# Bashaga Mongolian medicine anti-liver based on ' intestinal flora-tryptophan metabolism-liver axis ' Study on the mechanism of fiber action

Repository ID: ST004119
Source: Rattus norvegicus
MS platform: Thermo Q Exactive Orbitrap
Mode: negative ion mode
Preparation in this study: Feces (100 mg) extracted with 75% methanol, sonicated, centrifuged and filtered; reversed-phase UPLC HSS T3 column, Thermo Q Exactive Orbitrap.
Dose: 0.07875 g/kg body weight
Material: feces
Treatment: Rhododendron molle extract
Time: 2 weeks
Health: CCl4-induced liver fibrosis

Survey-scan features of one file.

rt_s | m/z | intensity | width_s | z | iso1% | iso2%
433 | 425.2580 | 1.9e5 | 12 | - | - | -
433 | 885.5006 | 1.8e5 | 8 | - | - | -
433 | 425.2909 | 1.8e5 | 43 | - | - | -
435 | 160.0239 | 5.7e5 | 10 | - | - | -
435 | 873.5458 | 5.7e5 | 10 | 1 | 69 | -
435 | 313.2382 | 5.2e5 | 15 | - | - | -
435 | 121.0280 | 4.3e5 | 8 | - | - | -
435 | 527.3036 | 4.1e5 | 17 | 1 | 32 | -
435 | 492.2362 | 3.7e5 | 15 | - | - | -
435 | 537.3244 | 3.3e5 | 17 | - | - | -
435 | 639.4474 | 2.2e5 | 71 | - | - | -
435 | 553.3191 | 2.1e5 | 19 | - | - | -
435 | 187.9410 | 1.8e5 | 13 | - | - | -
435 | 231.9312 | 1.4e5 | 177 | - | - | -
435 | 123.9007 | 1.1e5 | 64 | - | - | -
437 | 135.9698 | 4.3e5 | 19 | - | - | -
437 | 508.1997 | 3.9e5 | 12 | - | - | -
437 | 392.1689 | 3.5e5 | 10 | - | - | -
437 | 576.1880 | 2.6e5 | 12 | - | - | -
437 | 465.2176 | 2.5e5 | 12 | - | - | -
437 | 505.2648 | 1.3e5 | 15 | - | - | -
439 | 521.2425 | 5.5e5 | 17 | 1 | 20 | -
439 | 427.2437 | 4.1e5 | 6 | - | - | -
439 | 517.1558 | 3.4e5 | 15 | - | - | -
439 | 432.0565 | 2.3e5 | 15 | - | - | -
439 | 544.2504 | 1.5e5 | 17 | - | - | -
442 | 552.1270 | 5.1e5 | 9 | 1 | 31 | 103
442 | 518.1464 | 3.3e5 | 17 | - | - | -
442 | 527.2600 | 3.3e5 | 15 | - | - | -
442 | 136.8620 | 3.1e5 | 45 | - | - | -
442 | 551.3046 | 2.3e5 | 17 | - | - | -
442 | 145.8611 | 2.2e5 | 32 | - | - | -
442 | 201.8472 | 1.6e5 | 48 | - | - | -
442 | 293.2120 | 1.6e5 | 9 | - | - | -
442 | 556.1207 | 1.3e5 | 17 | - | - | -
442 | 171.8333 | 1.1e5 | 17 | - | - | -
442 | 338.2084 | 9.9e4 | 9 | - | - | -
442 | 209.0449 | 8.7e4 | 106 | - | - | -
442 | 640.4497 | 8.1e4 | 9 | - | - | -
444 | 216.8762 | 5.5e5 | 32 | - | - | -
444 | 195.9052 | 5.1e5 | 43 | - | - | -
444 | 186.8968 | 2.8e5 | 32 | - | - | -
444 | 170.8831 | 2.5e5 | 32 | - | - | -
444 | 479.3743 | 1.9e5 | 22 | - | - | -
444 | 176.8253 | 1.4e5 | 15 | - | - | -
444 | 139.8716 | 1.3e5 | 32 | - | - | -
444 | 213.9160 | 1.1e5 | 28 | - | - | -
444 | 345.2102 | 1.1e5 | 11 | - | - | -
444 | 423.2722 | 1.0e5 | 9 | - | - | -
444 | 188.8938 | 1.0e5 | 30 | - | - | -
444 | 158.8456 | 9.9e4 | 15 | - | - | -
444 | 480.3772 | 9.8e4 | 11 | - | - | -
444 | 103.9189 | 9.8e4 | 43 | - | - | -
444 | 450.2626 | 9.6e4 | 9 | - | - | -
444 | 239.1286 | 8.9e4 | 24 | - | - | -
444 | 565.3742 | 8.3e4 | 28 | - | - | -
444 | 369.2643 | 6.5e4 | 9 | - | - | -
444 | 637.4315 | 6.5e4 | 33 | - | - | -
444 | 166.8907 | 6.0e4 | 35 | - | - | -
444 | 155.8960 | 5.5e4 | 13 | - | - | -
444 | 635.4156 | 4.9e4 | 39 | - | - | -
446 | 443.3490 | 2.5e5 | 9 | - | - | -
446 | 191.9454 | 2.4e5 | 67 | - | - | -
446 | 523.3638 | 2.0e5 | 95 | - | - | -
446 | 509.2951 | 1.7e5 | 28 | - | - | -
446 | 475.3431 | 1.5e5 | 80 | - | - | -
446 | 393.2663 | 1.3e5 | 11 | - | - | -
446 | 204.9564 | 1.1e5 | 39 | - | - | -
446 | 162.0186 | 1.1e5 | 113 | - | - | -
446 | 213.8826 | 7.9e4 | 63 | - | - | -
446 | 511.3087 | 7.4e4 | 13 | - | - | -
446 | 224.8707 | 7.0e4 | 33 | - | - | -
446 | 537.3434 | 6.6e4 | 22 | - | - | -
446 | 328.0522 | 4.5e4 | 35 | - | - | -
446 | 262.7689 | 3.5e4 | 22 | - | - | -
448 | 608.2078 | 3.7e5 | 9 | - | - | -
448 | 463.3436 | 2.2e5 | 11 | - | - | -
448 | 293.2486 | 1.8e5 | 13 | - | - | -
448 | 176.9613 | 1.6e5 | 28 | - | - | -
448 | 439.2851 | 1.3e5 | 6 | - | - | -
448 | 441.3008 | 1.3e5 | 11 | - | - | -
448 | 180.9181 | 1.0e5 | 48 | - | - | -
448 | 601.4689 | 1.0e5 | 9 | - | - | -
448 | 669.2341 | 9.9e4 | 9 | - | - | -
448 | 511.3634 | 8.1e4 | 9 | - | - | -
448 | 190.0137 | 5.4e4 | 17 | - | - | -
448 | 226.8008 | 5.0e4 | 43 | - | - | -
448 | 339.2535 | 4.7e4 | 13 | - | - | -
448 | 225.1491 | 4.1e4 | 35 | - | - | -
450 | 601.2466 | 5.5e5 | 9 | 1 | 30 | -
450 | 501.3216 | 3.9e5 | 11 | 1 | 37 | -
450 | 540.2951 | 3.6e5 | 9 | 1 | 26 | -
450 | 635.2267 | 3.2e5 | 9 | - | - | -
450 | 581.1885 | 2.5e5 | 9 | 1 | 31 | -
450 | 585.2739 | 2.3e5 | 11 | - | - | -
450 | 637.2274 | 1.8e5 | 9 | - | - | -
450 | 574.2157 | 1.7e5 | 9 | - | - | -
450 | 589.1834 | 1.6e5 | 9 | - | - | -
450 | 591.1805 | 1.6e5 | 9 | - | - | -
450 | 153.8989 | 1.6e5 | 50 | - | - | -
